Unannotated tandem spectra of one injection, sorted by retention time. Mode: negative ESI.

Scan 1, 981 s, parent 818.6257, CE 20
peak mass/charge Height
1 170.9811 91
2 230.1116 82
3 239.0191 71
4 261.0304 63
5 274.9930 60
6 284.0128 88
7 309.2791 194
8 311.2934 133
9 341.0522 96
10 378.9817 69
11 487.0632 80
12 495.0270 104
13 568.5897 80
14 593.9998 67
15 614.9734 65
16 636.1353 107
17 642.0007 153
18 672.9924 147
19 739.0034 101
20 758.6031 999
21 774.9679 81
22 801.0400 104

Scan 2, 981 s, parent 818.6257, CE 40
peak mass/charge Height
1 118.9781 201
2 152.9970 237
3 194.9900 149
4 228.9953 111
5 253.2212 172
6 267.0026 153
7 281.2474 716
8 284.2629 144
9 309.2801 999
10 310.2819 168
11 311.2973 114
12 312.9933 128
13 330.9953 111
14 424.0478 201
15 434.0016 107
16 445.0061 109
17 528.9637 159
18 530.9943 157
19 568.9807 134
20 583.0359 125
21 758.5994 199
22 773.7678 164

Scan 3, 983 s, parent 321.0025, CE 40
peak mass/charge Height
1 113.0014 785
2 116.9942 667
3 118.0048 51
4 126.0419 59
5 129.0811 64
6 141.1246 47
7 143.0060 69
8 155.8289 68
9 156.9910 752
10 157.0291 82
11 166.9886 999
12 177.2184 50
13 190.9911 447
14 191.2310 91
15 207.0354 59
16 240.9854 418
17 247.9649 96
18 273.2644 55
19 280.2457 55
20 282.1347 59
21 299.0175 55
22 311.3787 56

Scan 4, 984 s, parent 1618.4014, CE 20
peak mass/charge Height
1 165.0407 999
2 166.0413 43
3 223.0279 357
4 223.5617 67
5 224.0343 60
6 239.0580 806
7 240.0555 98
8 297.0465 112
9 313.0801 161
10 314.2617 56
11 578.0347 59
12 653.8326 37
13 790.5960 38
14 803.6356 81
15 812.8549 36
16 857.8218 86
17 1004.3261 54
18 1055.6960 58
19 1098.2029 36
20 1415.0870 50
21 1507.6907 72
22 1533.0806 55

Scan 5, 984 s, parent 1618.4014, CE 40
peak mass/charge Height
1 149.0091 69
2 165.0396 921
3 166.0414 112
4 223.0265 999
5 224.0285 209
6 239.0585 671
7 271.0219 173
8 297.0475 146
9 298.0518 80
10 313.0781 238
11 409.0076 167
12 649.0744 150
13 748.5392 125
14 800.6778 85
15 808.0217 130
16 847.9999 111
17 961.1282 72
18 1049.0272 79
19 1262.8086 84
20 1374.1018 77
21 1490.8451 67
22 1586.6975 89

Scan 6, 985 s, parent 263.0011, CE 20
peak mass/charge Height
1 123.0011 156
2 128.9937 204
3 132.9861 419
4 156.9884 119
5 166.9830 169
6 189.2410 76
7 194.9862 999
8 195.0480 37
9 202.9903 583
10 212.1240 83
11 222.9988 481
12 229.0156 34

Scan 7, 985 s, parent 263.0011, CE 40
peak mass/charge Height
1 104.9954 999
2 113.9540 117
3 117.1528 103
4 124.0436 31
5 125.0485 56
6 125.0641 51
7 134.0779 51
8 135.0299 54
9 158.9872 38
10 160.0716 67
11 182.8347 31
12 183.1357 251
13 184.0778 36
14 186.8999 77
15 189.1886 75
16 195.8597 67
17 198.1973 46
18 225.2431 56
19 235.1595 41
20 247.7460 56
21 258.7215 102
22 259.8248 62

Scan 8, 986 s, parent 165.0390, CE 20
peak mass/charge Height
1 114.9729 174
2 116.0491 149
3 120.8888 75
4 133.9861 799
5 149.0091 999
6 149.0344 112
7 156.1850 62

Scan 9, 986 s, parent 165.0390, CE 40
peak mass/charge Height
1 105.1386 735
2 108.8461 726
3 114.0503 999
4 129.0535 636
5 133.8767 818

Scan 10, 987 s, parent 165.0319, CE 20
peak mass/charge Height
1 114.1208 914
2 115.9640 305
3 124.8736 423
4 134.0659 181
5 137.8779 351
6 141.1370 562
7 144.8746 215
8 148.0350 999
9 153.0808 329
10 161.1511 211

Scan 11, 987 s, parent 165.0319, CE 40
peak mass/charge Height
1 123.1014 999
2 123.9894 366
3 131.9160 215
4 138.1502 167
5 143.8178 411
6 148.0386 167
7 150.8821 236
8 160.1331 500
9 161.8314 166
10 163.0988 333

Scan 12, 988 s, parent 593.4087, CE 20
peak mass/charge Height
1 112.9846 362
2 139.0756 342
3 158.9888 330
4 194.9940 394
5 278.9789 312
6 286.9890 496
7 312.9980 530
8 321.0287 356
9 321.1917 704
10 321.9881 348
11 341.0005 353
12 341.0458 335
13 348.9851 332
14 368.9859 309
15 378.9954 335
16 382.9933 537
17 388.9946 995
18 428.9859 633
19 449.0011 468
20 508.9804 307
21 547.3161 402
22 547.3988 999

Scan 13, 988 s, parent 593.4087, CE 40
peak mass/charge Height
1 200.9984 787
2 231.0048 451
3 238.9928 712
4 268.9855 613
5 276.0141 599
6 283.0208 518
7 303.1755 999
8 314.9869 714
9 322.0462 694
10 328.9843 619
11 330.9999 524
12 334.9763 528
13 334.9952 732
14 342.9886 773
15 358.9907 457
16 359.0174 815
17 379.0193 550
18 383.9890 456
19 394.0741 639
20 403.2887 801
21 459.0183 690
22 531.5485 730

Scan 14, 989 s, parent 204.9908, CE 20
peak mass/charge Height
1 102.0845 56
2 106.0066 56
3 109.0128 46
4 109.9078 45
5 115.0102 94
6 115.9405 37
7 134.9893 50
8 138.9762 72
9 144.8663 44
10 146.9493 31
11 154.9883 999
12 161.9730 44
13 165.8319 31
14 173.9842 31
15 174.9118 69
16 175.9017 45
17 179.8989 31
18 180.1697 85
19 194.0539 106
20 195.9522 229
21 196.9121 81
22 201.9248 69

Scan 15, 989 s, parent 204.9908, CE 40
peak mass/charge Height
1 116.9309 83
2 117.0368 999
3 124.0707 96
4 127.0725 315
5 129.0693 96
6 135.0741 219
7 137.9256 96
8 148.0725 68
9 150.0210 274
10 152.8100 68
11 154.0201 137
12 155.8673 96
13 163.1122 206
14 169.1752 96
15 180.8235 205
16 185.9360 82

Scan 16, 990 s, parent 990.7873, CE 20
peak mass/charge Height
1 183.0087 48
2 234.9989 60
3 239.2406 65
4 281.2471 45
5 309.0143 42
6 323.0068 50
7 352.9856 44
8 546.9969 92
9 572.9809 52
10 621.0590 62
11 668.9995 45
12 703.0275 110
13 735.0847 53
14 768.9911 66
15 789.0015 62
16 805.1010 74
17 812.6458 66
18 830.9180 52
19 846.9966 46
20 930.7025 68
21 971.0024 72
22 990.7891 999

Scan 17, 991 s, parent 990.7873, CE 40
peak mass/charge Height
1 140.0149 284
2 211.9747 229
3 223.9877 193
4 230.9995 298
5 241.1395 225
6 264.9868 263
7 277.2168 251
8 281.2489 547
9 303.2305 999
10 304.2345 176
11 331.2583 241
12 410.0130 175
13 415.3172 301
14 457.0246 210
15 470.9904 202
16 567.9977 170
17 615.0127 220
18 615.9667 161
19 624.9153 190
20 704.5558 174
21 802.8123 191
22 990.7897 736

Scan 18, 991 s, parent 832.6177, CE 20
peak mass/charge Height
1 150.0979 126
2 204.9950 114
3 206.9870 224
4 232.1316 190
5 280.9827 211
6 281.2481 479
7 283.2605 340
8 298.0333 145
9 309.2716 128
10 380.9771 147
11 417.0117 142
12 491.0116 208
13 492.3389 133
14 544.1241 176
15 644.0236 160
16 649.0627 146
17 731.5496 127
18 772.5874 999
19 772.6416 448
20 773.6345 137
21 787.7839 145
22 792.1060 142

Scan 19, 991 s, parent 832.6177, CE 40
peak mass/charge Height
1 168.0389 127
2 191.9951 122
3 240.9919 131
4 281.2483 999
5 282.2513 191
6 283.2644 257
7 320.9722 145
8 358.0504 83
9 458.9872 85
10 479.9955 138
11 482.9750 111
12 489.0164 106
13 492.4819 98
14 525.0259 91
15 527.0038 136
16 532.9829 78
17 565.0261 171
18 566.9886 110
19 706.0818 91
20 726.9902 70
21 772.6400 157
22 774.6458 82

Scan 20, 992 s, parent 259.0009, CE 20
peak mass/charge Height
1 127.0431 54
2 131.0733 40
3 145.0092 999
4 148.0578 565
5 148.1444 39
6 148.9837 710
7 155.8506 69
8 168.0195 54
9 174.8060 59
10 174.8887 433
11 177.8066 34
12 194.0345 34
13 196.9560 69
14 205.0841 134
15 217.8397 54
16 218.9686 39
17 223.0465 98
18 223.8885 80
19 240.0901 59
20 249.9341 40
21 252.9166 39
22 256.1782 35

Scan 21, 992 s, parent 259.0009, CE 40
peak mass/charge Height
1 102.9742 64
2 126.1473 107
3 133.9049 89
4 136.8701 45
5 140.9986 840
6 142.9436 143
7 154.8712 45
8 170.1174 81
9 170.9298 107
10 220.1896 134
11 227.2722 54
12 245.2520 999

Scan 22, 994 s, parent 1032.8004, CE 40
peak mass/charge Height
1 224.9993 220
2 281.2427 153
3 283.2644 361
4 296.9846 178
5 298.9040 145
6 303.2341 999
7 305.2507 292
8 343.0242 115
9 361.0098 168
10 406.2755 198
11 435.9737 120
12 556.9683 107
13 604.0195 104
14 612.9949 144
15 667.0233 118
16 692.9769 130
17 744.0098 111
18 746.5009 107
19 770.7392 108
20 865.5768 112
21 909.0652 122
22 1014.0068 105

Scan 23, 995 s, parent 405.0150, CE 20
peak mass/charge Height
1 112.8615 74
2 125.0531 311
3 202.9919 335
4 216.9873 258
5 240.9881 834
6 251.0098 256
7 253.0111 743
8 254.9906 546
9 260.9926 999
10 261.0423 56
11 261.0985 182
12 280.9805 394
13 280.9979 460
14 284.9748 387
15 292.7145 73
16 304.9849 539
17 305.0072 239
18 314.1624 131
19 324.9842 345
20 344.9921 456
21 345.2343 282
22 355.0742 266

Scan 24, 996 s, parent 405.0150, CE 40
peak mass/charge Height
1 117.9972 64
2 123.0814 615
3 130.9920 182
4 131.8704 87
5 135.8523 66
6 143.0093 825
7 145.9815 64
8 152.9978 656
9 169.8978 252
10 189.0108 527
11 213.0273 565
12 214.7549 46
13 215.2654 372
14 224.9951 215
15 228.9848 547
16 232.9821 746
17 240.9871 999
18 241.1479 326
19 242.1145 67
20 304.9796 322
21 321.2567 84
22 369.4018 142

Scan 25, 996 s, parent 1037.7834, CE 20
peak mass/charge Height
1 112.9874 383
2 144.9884 813
3 162.9762 612
4 255.2324 505
5 281.0039 559
6 319.1917 599
7 382.0012 765
8 445.9930 535
9 459.2276 697
10 498.0462 692
11 593.0519 512
12 697.0082 394
13 774.0362 411
14 779.4034 375
15 826.0242 879
16 861.8287 360
17 912.0460 491
18 912.5220 458
19 938.1671 558
20 953.0401 529
21 1032.9298 712
22 1037.7787 999

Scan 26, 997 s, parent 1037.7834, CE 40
peak mass/charge Height
1 152.9998 538
2 242.9828 326
3 255.2295 999
4 281.2432 401
5 319.0029 447
6 324.9937 341
7 405.0153 427
8 417.2305 439
9 507.0150 380
10 536.9921 372
11 553.0113 289
12 577.0597 308
13 588.0010 291
14 684.0927 453
15 746.0402 392
16 757.9886 274
17 790.7532 310
18 827.8916 311
19 858.0963 522
20 897.0012 441
21 917.6961 398
22 949.3515 602

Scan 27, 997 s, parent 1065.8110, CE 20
peak mass/charge Height
1 111.0421 125
2 139.0739 118
3 162.9838 114
4 249.9869 81
5 278.9363 123
6 282.0014 80
7 307.2601 112
8 330.0602 78
9 347.0102 79
10 349.0436 83
11 365.0017 112
12 453.0325 47
13 475.0062 67
14 493.0154 47
15 579.0037 62
16 602.0211 72
17 797.3771 56
18 840.0243 53
19 920.0744 54
20 985.1072 59
21 1002.0993 48
22 1065.8118 999

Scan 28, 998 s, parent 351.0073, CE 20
peak mass/charge Height
1 128.0168 90
2 148.9971 987
3 154.9888 710
4 161.0367 999
5 161.0625 152
6 182.9860 453
7 202.0112 707
8 202.0333 140
9 204.9895 354
10 212.7725 115
11 220.1689 135
12 226.9884 944
13 244.9797 792
14 246.9971 266
15 261.0132 900
16 272.0077 91
17 280.9844 451
18 281.0029 182
19 283.0957 478
20 296.3715 108
21 307.0181 432
22 330.9846 205

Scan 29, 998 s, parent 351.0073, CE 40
peak mass/charge Height
1 115.9292 96
2 118.8561 76
3 144.9022 101
4 154.9924 196
5 170.9388 53
6 175.0033 902
7 177.8623 67
8 178.9854 551
9 182.9851 191
10 202.9936 999
11 203.0244 75
12 211.0972 49
13 216.9975 57
14 218.1000 115
15 248.8592 61
16 254.9846 553
17 270.0330 86
18 270.3016 67
19 295.2778 67
20 296.0490 67
21 343.1951 72
22 348.8517 62

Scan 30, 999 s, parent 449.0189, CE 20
peak mass/charge Height
1 115.0750 492
2 222.9751 521
3 225.0034 268
4 256.9823 999
5 280.9392 158
6 280.9979 498
7 281.0208 104
8 284.9926 866
9 288.9832 372
10 294.9793 656
11 305.0021 758
12 306.9811 352
13 308.9474 473
14 314.9815 994
15 321.3762 84
16 328.9946 536
17 340.9900 432
18 344.9959 446
19 348.9874 577
20 368.9783 596
21 369.0184 379
22 380.9904 384

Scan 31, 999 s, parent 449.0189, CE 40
peak mass/charge Height
1 114.9992 300
2 116.9970 999
3 126.9955 561
4 132.9905 488
5 140.9979 462
6 146.0968 68
7 173.0187 290
8 190.9872 134
9 200.8730 136
10 204.7655 59
11 204.9897 262
12 216.9815 472
13 243.9958 78
14 253.9572 56
15 264.9511 347
16 264.9876 544
17 267.0081 390
18 280.9886 260
19 285.7083 79
20 301.8317 58
21 305.1703 288
22 386.1584 263

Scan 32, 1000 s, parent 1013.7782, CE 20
peak mass/charge Height
1 133.0075 187
2 152.0331 126
3 162.9851 147
4 227.1998 92
5 236.9971 179
6 255.2315 82
7 281.2464 137
8 317.1598 100
9 359.0240 84
10 393.3693 133
11 405.1048 80
12 406.9894 179
13 437.0180 104
14 440.9880 114
15 473.2783 93
16 510.0547 95
17 544.1741 85
18 666.7165 179
19 930.1952 86
20 976.0689 114
21 996.0768 97
22 1013.7762 999

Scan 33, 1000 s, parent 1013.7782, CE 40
peak mass/charge Height
1 141.0924 421
2 152.9959 240
3 255.2328 933
4 267.1984 193
5 273.0335 359
6 281.2505 999
7 313.9984 214
8 325.1841 349
9 333.2762 237
10 362.9886 194
11 387.9835 216
12 391.2309 204
13 418.9935 378
14 434.2243 370
15 466.9764 253
16 498.9908 272
17 630.0174 259
18 663.0048 218
19 706.0229 263
20 749.5328 302
21 807.1379 191
22 1013.7801 278

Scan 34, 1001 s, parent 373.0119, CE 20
peak mass/charge Height
1 103.9406 49
2 110.0610 49
3 120.9992 45
4 125.0719 62
5 130.8329 56
6 139.1115 648
7 157.0079 474
8 166.9946 421
9 176.9909 999
10 177.0379 69
11 206.2558 62
12 209.8921 73
13 228.9880 169
14 233.0166 520
15 233.9881 177
16 236.9922 610
17 246.9973 835
18 248.9953 587
19 277.0538 46
20 288.2303 787
21 298.3445 46
22 311.9935 562

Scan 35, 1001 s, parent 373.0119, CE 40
peak mass/charge Height
1 102.9993 824
2 104.8749 54
3 129.9159 54
4 130.0546 78
5 152.9909 139
6 166.0045 677
7 167.8483 105
8 168.9894 773
9 171.9041 107
10 178.9917 882
11 181.9968 351
12 228.9927 243
13 229.8161 58
14 233.9919 407
15 240.9883 999
16 241.0337 63
17 277.0154 657
18 279.7920 151
19 302.8049 54
20 312.3040 123
21 331.0082 69
22 367.0450 68

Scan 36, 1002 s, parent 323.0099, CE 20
peak mass/charge Height
1 114.8984 49
2 139.9706 71
3 159.1667 77
4 162.0792 55
5 176.9958 127
6 186.1639 55
7 195.0892 883
8 209.0564 71
9 212.0783 49
10 214.9754 888
11 215.0060 79
12 215.0455 60
13 216.9864 638
14 219.0046 281
15 254.9888 498
16 255.0133 94
17 276.1691 49
18 283.1052 234
19 295.2108 873
20 299.0604 157
21 303.1781 999
22 303.2193 75

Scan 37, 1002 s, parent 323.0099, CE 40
peak mass/charge Height
1 101.8497 135
2 111.1139 128
3 116.9942 969
4 117.0549 30
5 136.8335 45
6 161.1734 39
7 169.9069 53
8 173.9659 30
9 175.8879 46
10 177.8159 41
11 178.1806 999
12 178.9959 251
13 210.9989 537
14 219.2261 842
15 230.8608 37
16 233.0583 41
17 245.9985 558
18 291.2115 34
19 298.8552 65
20 302.9744 193
21 315.6644 41
22 318.8259 39

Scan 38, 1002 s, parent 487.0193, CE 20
peak mass/charge Height
1 125.0020 269
2 127.0380 817
3 129.0178 305
4 139.1094 383
5 197.0768 344
6 209.0584 561
7 217.1081 275
8 236.9920 397
9 243.0047 807
10 245.0186 438
11 252.1212 363
12 252.9896 566
13 256.9983 534
14 280.0231 587
15 302.9809 796
16 313.0185 773
17 322.9879 999
18 323.0111 433
19 342.9965 415
20 362.9796 314
21 363.0023 492
22 408.9907 595

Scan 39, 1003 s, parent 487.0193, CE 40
peak mass/charge Height
1 111.0457 333
2 147.0069 364
3 151.0393 268
4 183.1040 331
5 192.0738 212
6 214.9913 397
7 221.0055 247
8 231.9879 297
9 252.9872 211
10 266.9882 240
11 272.9971 313
12 290.9820 281
13 302.9871 327
14 313.0068 383
15 314.9872 236
16 318.9988 182
17 322.9888 999
18 340.9824 249
19 342.9813 183
20 401.0296 290
21 414.8176 440
22 463.2848 308

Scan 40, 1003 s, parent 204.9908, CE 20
peak mass/charge Height
1 105.9744 37
2 114.9245 78
3 115.0997 37
4 115.8768 78
5 116.9927 999
6 117.0288 50
7 120.0873 53
8 126.9217 33
9 134.1382 45
10 144.0974 45
11 175.1647 82
12 177.1318 38
13 183.0416 82
14 184.1570 33
15 193.8268 34
16 198.1680 37
17 199.1774 75
18 200.8812 32
19 201.1795 45

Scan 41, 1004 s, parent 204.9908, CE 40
peak mass/charge Height
1 108.1038 268
2 114.9998 999
3 115.9737 230
4 119.1254 218
5 120.0150 150
6 121.1185 806
7 132.1006 139
8 137.0572 118
9 148.9453 334
10 152.0717 100
11 162.8093 124
12 165.9612 118
13 166.2173 84
14 169.8179 151
15 173.2192 117
16 185.8225 220
17 189.8297 251
18 196.9170 117
19 200.8492 134

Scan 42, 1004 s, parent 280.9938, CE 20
peak mass/charge Height
1 116.9346 50
2 116.9947 614
3 122.9309 63
4 140.0445 767
5 140.0761 53
6 152.9938 416
7 153.0121 108
8 163.9302 99
9 169.0081 696
10 182.0355 43
11 182.9193 59
12 186.8381 45
13 191.2118 50
14 195.7844 54
15 221.0033 365
16 240.2032 51
17 240.9844 644
18 254.7501 65
19 258.0425 999
20 260.9891 258
21 261.7735 205
22 266.1223 41

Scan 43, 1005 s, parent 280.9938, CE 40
peak mass/charge Height
1 123.1353 42
2 133.0814 91
3 135.9725 117
4 140.9966 31
5 145.9360 118
6 145.9998 999
7 170.0945 148
8 171.8213 38
9 173.0050 655
10 173.8696 42
11 183.9552 91
12 202.8051 30
13 213.1784 30
14 221.1812 30
15 239.2235 64
16 240.9862 281
17 241.0069 91
18 248.1290 34
19 253.1600 62
20 260.1946 30
21 262.8599 38

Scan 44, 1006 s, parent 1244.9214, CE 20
peak mass/charge Height
1 112.9846 142
2 257.0045 105
3 318.9794 95
4 364.9832 66
5 449.0177 95
6 473.0022 72
7 543.4619 81
8 656.0318 123
9 777.3710 107
10 846.9864 50
11 849.0994 143
12 1043.0446 66
13 1061.1907 56
14 1101.0718 49
15 1119.1790 99
16 1177.0164 54
17 1180.8315 60
18 1180.9246 999
19 1181.9281 80
20 1215.5723 61
21 1225.0042 69
22 1227.0360 46

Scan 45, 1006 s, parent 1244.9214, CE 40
peak mass/charge Height
1 281.0033 122
2 313.0149 188
3 323.0006 137
4 336.7952 108
5 452.9649 198
6 505.0115 221
7 657.0112 171
8 662.0144 157
9 663.0136 123
10 679.0358 140
11 687.0937 236
12 810.9816 152
13 871.0579 182
14 900.9725 172
15 916.9038 130
16 917.9468 133
17 921.0408 136
18 933.0206 119
19 1043.0604 106
20 1126.0377 97
21 1128.9783 99
22 1180.9196 999

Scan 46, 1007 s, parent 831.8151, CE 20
peak mass/charge Height
1 137.0624 141
2 255.2276 95
3 281.2452 330
4 283.2582 81
5 284.0232 108
6 314.9992 67
7 383.9982 62
8 410.0101 69
9 427.2943 104
10 473.9923 89
11 506.3218 70
12 517.1400 86
13 541.0342 84
14 551.0400 64
15 566.0432 91
16 703.0059 68
17 771.5684 151
18 771.6328 476
19 772.5860 434
20 772.6340 165
21 772.6733 81
22 831.8174 999

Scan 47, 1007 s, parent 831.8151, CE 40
peak mass/charge Height
1 109.0978 76
2 113.0576 126
3 152.9973 82
4 168.0429 262
5 230.9930 126
6 238.0112 85
7 263.7921 129
8 281.2488 526
9 283.2592 74
10 376.9827 62
11 415.0352 74
12 420.0522 66
13 488.3592 61
14 509.3203 73
15 522.9600 73
16 581.9998 62
17 748.0452 70
18 771.6344 238
19 772.6433 184
20 799.7690 89
21 813.8066 181
22 831.8163 999

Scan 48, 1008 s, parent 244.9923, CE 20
peak mass/charge Height
1 113.9611 71
2 128.9942 121
3 142.9967 993
4 143.0310 73
5 148.8180 73
6 164.9922 999
7 165.0188 57
8 166.7960 73
9 177.2045 351
10 179.0105 611
11 181.9519 57
12 182.0504 91
13 186.1973 91
14 188.9541 56
15 191.7843 62
16 193.0478 141
17 201.9742 68
18 203.8164 85
19 213.9456 64
20 225.9637 57
21 228.2025 52
22 229.8477 124

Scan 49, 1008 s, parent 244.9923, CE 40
peak mass/charge Height
1 105.1243 109
2 110.1485 146
3 110.9930 126
4 115.0102 108
5 118.0086 175
6 129.0732 185
7 134.0820 117
8 145.8763 102
9 146.9198 156
10 163.1166 185
11 168.0736 136
12 173.1247 127
13 185.0021 999
14 189.9103 107
15 208.1182 104
16 209.9169 136
17 213.0123 490
18 214.1288 353
19 219.0149 100
20 224.0706 243
21 227.2774 136
22 228.1904 147

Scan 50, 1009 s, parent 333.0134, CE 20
peak mass/charge Height
1 111.0438 775
2 128.9971 656
3 133.9544 288
4 134.1262 65
5 135.1630 51
6 187.0060 795
7 187.1424 97
8 222.7766 106
9 238.7344 61
10 244.9802 799
11 245.0066 674
12 252.9836 83
13 257.1529 268
14 267.8835 78
15 272.9789 340
16 274.6978 60
17 281.0496 69
18 292.9914 633
19 293.0253 94
20 303.9676 60
21 312.9673 999
22 325.8229 52

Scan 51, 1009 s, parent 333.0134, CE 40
peak mass/charge Height
1 119.1215 76
2 128.9947 999
3 143.0096 673
4 147.0048 998
5 155.8072 81
6 160.9935 682
7 163.1566 87
8 166.9903 895
9 178.9834 724
10 187.2185 75
11 197.0015 385
12 216.9897 975
13 243.9019 70
14 246.1070 100
15 246.7892 125
16 253.0604 118
17 262.2346 87
18 266.8270 166
19 288.7719 90
20 294.2750 87
21 304.1616 106
22 307.1887 100

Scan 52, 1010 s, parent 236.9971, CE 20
peak mass/charge Height
1 103.0705 57
2 105.1314 62
3 106.1463 72
4 107.0005 43
5 118.1106 43
6 135.9037 43
7 157.1249 47
8 168.9491 74
9 173.9749 73
10 174.0071 57
11 185.1218 57
12 188.0186 47
13 188.8490 43
14 194.0491 62
15 194.8975 52
16 196.9756 57
17 203.8808 52
18 207.0955 43
19 211.8659 107
20 212.2252 85
21 216.9892 999
22 223.7429 47

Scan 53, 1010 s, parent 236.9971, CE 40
peak mass/charge Height
1 104.1037 302
2 111.1048 258
3 114.0057 233
4 127.9005 999
5 128.0129 399
6 140.8728 433
7 144.9081 333
8 147.0420 511
9 156.9942 267
10 162.9346 366
11 171.0980 233
12 171.8947 233
13 173.1917 233
14 177.9457 646
15 179.2038 269
16 184.0260 304
17 199.8994 300
18 203.9455 233
19 207.9920 400
20 209.9924 669
21 211.8138 244
22 218.2232 233

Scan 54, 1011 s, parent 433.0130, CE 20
peak mass/charge Height
1 185.0041 204
2 224.9948 536
3 231.0063 488
4 236.9919 187
5 238.9893 387
6 245.0165 512
7 248.9913 448
8 249.0100 387
9 251.1228 464
10 269.0175 263
11 284.9935 271
12 285.9904 189
13 286.9921 460
14 288.9892 999
15 308.9959 322
16 323.9922 243
17 328.9751 200
18 333.0164 180
19 349.0049 360
20 352.9825 241
21 354.9617 528
22 364.9772 589

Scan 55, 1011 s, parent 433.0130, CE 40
peak mass/charge Height
1 112.9846 572
2 127.0403 738
3 128.9954 968
4 177.0190 417
5 182.9859 456
6 190.9938 97
7 192.8402 89
8 202.9905 611
9 205.2384 93
10 206.9155 203
11 208.9935 100
12 218.9858 122
13 219.9943 225
14 220.2051 356
15 266.9975 501
16 268.9848 591
17 278.9859 999
18 279.0195 89
19 281.3468 141
20 288.1758 163
21 290.9852 889
22 368.1756 801

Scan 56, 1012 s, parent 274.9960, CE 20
peak mass/charge Height
1 111.0590 38
2 126.9936 429
3 128.9956 432
4 139.9912 163
5 140.9967 253
6 141.0627 58
7 144.0473 61
8 156.1409 38
9 168.9904 364
10 182.9957 133
11 191.0772 98
12 214.1949 32
13 214.9916 999
14 251.0953 37
15 254.9795 205
16 262.1569 34

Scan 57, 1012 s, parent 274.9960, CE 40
peak mass/charge Height
1 110.9637 91
2 118.9281 77
3 128.9967 640
4 129.0614 44
5 136.1754 86
6 140.9932 999
7 141.0210 80
8 142.1219 39
9 142.8730 38
10 142.9187 67
11 146.0697 67
12 170.0899 34
13 188.9684 43
14 191.8951 96
15 215.0659 43
16 226.7641 43
17 234.0732 87
18 236.2056 77
19 236.9061 53
20 238.1439 39
21 242.0712 38
22 267.0931 72

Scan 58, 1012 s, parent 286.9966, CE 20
peak mass/charge Height
1 114.9282 67
2 122.9618 216
3 154.9927 668
4 157.0944 57
5 158.9970 304
6 173.0592 284
7 175.1233 140
8 175.9104 51
9 188.0662 57
10 191.1112 232
11 191.1553 238
12 191.1733 77
13 191.8914 111
14 206.9763 421
15 211.8303 51
16 213.1836 306
17 220.9866 999
18 224.9562 52
19 243.0892 62
20 247.3029 145
21 259.2367 46
22 266.9929 457

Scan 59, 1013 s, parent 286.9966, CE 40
peak mass/charge Height
1 101.0199 617
2 116.9933 999
3 121.1029 34
4 123.9956 722
5 145.9946 66
6 148.8859 48
7 158.9738 34
8 162.0093 31
9 184.8144 53
10 203.8827 43
11 210.1207 34
12 215.9693 129
13 228.8309 48
14 244.9524 35
15 247.2974 62
16 271.0932 590
17 276.1056 34
18 281.0088 53

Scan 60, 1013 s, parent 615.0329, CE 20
peak mass/charge Height
1 112.9833 821
2 148.9967 412
3 151.0758 432
4 227.0343 411
5 247.0201 451
6 320.9677 387
7 323.2558 511
8 327.0045 468
9 393.0012 359
10 396.0004 578
11 402.9784 356
12 405.0106 437
13 411.0099 454
14 427.2475 487
15 431.0089 782
16 440.9908 609
17 441.0676 463
18 471.0237 999
19 490.9925 381
20 515.0162 683
21 558.2623 468
22 595.0903 406

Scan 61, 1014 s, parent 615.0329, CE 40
peak mass/charge Height
1 133.0652 697
2 143.0334 529
3 179.0722 830
4 181.9854 494
5 201.0316 608
6 207.0066 860
7 209.0004 477
8 213.1469 601
9 238.9931 582
10 244.9800 829
11 246.9799 662
12 247.0759 999
13 275.0098 822
14 289.0122 567
15 323.0246 689
16 326.9956 841
17 366.9793 483
18 402.9852 519
19 409.2949 908
20 411.0116 620
21 435.0072 463
22 470.9707 589

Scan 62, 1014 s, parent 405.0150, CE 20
peak mass/charge Height
1 120.0454 141
2 154.9917 843
3 201.0142 411
4 210.9833 218
5 213.0179 782
6 215.0885 436
7 240.9861 999
8 245.0016 452
9 254.9789 441
10 256.9764 880
11 260.9933 501
12 261.8859 179
13 278.9876 839
14 279.0196 528
15 281.0025 888
16 284.9948 174
17 298.2419 147
18 304.9755 687
19 316.9814 634
20 320.9760 262
21 324.9660 793
22 384.9962 619

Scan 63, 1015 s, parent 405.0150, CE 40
peak mass/charge Height
1 131.8579 61
2 161.0023 206
3 190.9940 264
4 207.0157 151
5 207.1605 48
6 211.1528 40
7 216.9877 217
8 224.0073 176
9 232.0363 234
10 236.9821 245
11 240.9904 999
12 245.8671 30
13 260.9995 228
14 280.3040 38
15 287.9811 71
16 296.9778 175
17 316.9858 88
18 324.9846 253
19 333.8202 83
20 376.7127 34

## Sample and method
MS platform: Agilent 6560 Ion Mobility
Sample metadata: method: negative mode, DDA, reversed phase lipidomics; run type: pooled QC; chromatography: Reversed phase; Thermo Hypersil GOLD aQ (100 x 2.1mm,1.9um); material: Kidney
Project: Hypertonic stress promotes intracellular lipid accumulation via glutamine anaplerosis
Accession: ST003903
